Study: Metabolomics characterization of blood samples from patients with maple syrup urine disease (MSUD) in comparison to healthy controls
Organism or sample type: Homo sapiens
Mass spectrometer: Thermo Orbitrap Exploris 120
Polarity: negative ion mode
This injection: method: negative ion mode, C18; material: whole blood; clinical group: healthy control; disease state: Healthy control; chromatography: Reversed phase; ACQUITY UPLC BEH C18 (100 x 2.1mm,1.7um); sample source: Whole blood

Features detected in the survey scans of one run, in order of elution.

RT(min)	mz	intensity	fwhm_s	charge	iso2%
1.73	271.985	1.4e5	2	-	-
1.73	188.007	1.3e5	2	-	-
1.73	639.344	1.2e5	2	-	-
1.73	107.050	9.9e4	2	-	-
1.73	283.028	9.5e4	2	-	-
1.73	149.061	9.5e4	4	-	-
1.73	286.932	8.4e4	2	-	-
1.73	433.074	8.4e4	1	-	-
1.73	179.883	7.7e4	2	-	-
1.73	299.186	5.6e4	2	-	-
1.73	277.156	5.2e4	3	-	-
1.73	447.130	5.0e4	3	-	-
1.73	143.108	4.6e4	3	-	-
1.73	514.325	4.3e4	3	-	-
1.73	160.939	3.2e5	22	-	-
1.73	207.012	2.3e5	1	1	-
1.73	224.062	1.5e5	4	-	-
1.73	301.166	6.7e4	5	-	-
1.73	340.940	6.0e4	1	-	-
1.73	245.139	5.7e4	4	-	-
1.74	203.002	7.0e5	3	1	-
1.74	460.176	6.9e5	2	1	-
1.74	189.113	1.7e5	4	-	-
1.74	539.250	9.1e4	2	1	-
1.74	99.926	9.0e4	12	-	-
1.74	434.197	7.6e4	2	-	-
1.74	492.178	5.4e4	4	-	-
1.74	476.207	4.7e4	2	-	-
1.74	115.921	3.7e5	4	-	-
1.74	306.077	2.1e5	4	-	-
1.74	432.181	7.7e4	1	-	-
1.74	431.229	7.7e4	2	-	-
1.74	696.364	7.2e4	2	-	-
1.74	257.139	5.0e4	15	-	-
1.75	212.979	6.2e5	4	1	-
1.75	228.160	1.4e5	2	-	-
1.75	211.098	8.1e4	3	-	-
1.75	241.108	7.4e4	4	-	-
1.75	693.868	4.9e4	1	-	-
1.75	121.030	6.3e5	2	1	-
1.75	225.124	4.1e5	205	-	-
1.75	164.072	2.9e5	2	1	-
1.75	215.002	2.7e5	2	1	-
1.75	157.087	2.3e5	3	-	-
1.75	516.202	1.1e5	4	1	-
1.75	185.082	1.0e5	5	-	-
1.75	155.071	9.3e4	7	-	-
1.75	145.027	8.6e4	16	-	-
1.75	950.621	4.7e4	2	-	-
1.76	101.934	6.2e5	3	-	-
1.76	146.025	3.7e5	2	1	-
1.76	128.950	2.3e5	5	-	-
1.76	229.018	8.4e4	4	-	-
1.76	153.056	6.9e4	2	-	-
1.76	462.178	6.3e4	2	-	-
1.76	415.197	5.4e4	2	-	-
1.76	495.682	4.9e4	2	-	-
1.76	159.103	2.4e5	4	-	-
1.76	160.939	2.3e5	2	-	-
1.76	315.181	1.7e5	2	1	-
1.76	159.118	1.6e5	2	-	-
1.76	242.997	1.6e5	2	-	-
1.76	245.013	8.4e4	2	-	-
1.76	181.054	6.1e4	2	-	-
1.77	243.160	4.4e5	2	1	-
1.77	239.093	1.8e5	2	1	-
1.77	168.989	6.6e5	2	-	-
1.77	221.082	5.3e5	2	1	-
1.77	104.021	5.3e5	6	-	-
1.77	217.018	4.7e5	2	1	-
1.77	616.291	7.3e4	2	-	-
1.77	135.045	6.1e4	5	-	-
1.77	297.171	6.1e4	2	-	-
1.77	113.061	5.7e4	9	-	-
1.78	127.113	7.5e4	2	-	-
1.78	226.128	5.4e4	19	-	-
1.78	311.140	5.1e4	1	-	-
1.78	180.103	6.5e4	2	-	-
1.78	385.223	5.0e4	7	-	-
1.78	224.093	2.0e5	2	-	-
1.78	202.950	1.4e5	16	-	-
1.78	254.623	1.1e5	2	2	-
1.78	315.145	5.6e4	2	-	-
1.78	383.153	4.9e4	2	-	-
1.79	205.942	4.0e5	19	1	-
1.79	157.087	3.4e5	2	1	-
1.79	162.940	1.9e5	19	-	-
1.79	99.045	9.0e4	6	-	-
1.79	279.614	7.5e4	2	-	-
1.79	347.208	5.8e4	3	-	-
1.79	399.980	4.4e4	9	-	-
1.79	144.045	2.7e5	2	-	-
1.79	197.118	9.7e4	3	-	-
1.79	342.101	7.6e4	1	-	-
1.79	255.160	7.0e4	7	-	-
1.79	317.161	5.4e4	5	-	-
1.79	211.025	4.4e4	1	-	-
1.80	141.929	2.0e5	28	-	-
1.80	301.202	1.3e5	2	1	-
1.80	161.943	5.6e4	23	-	-
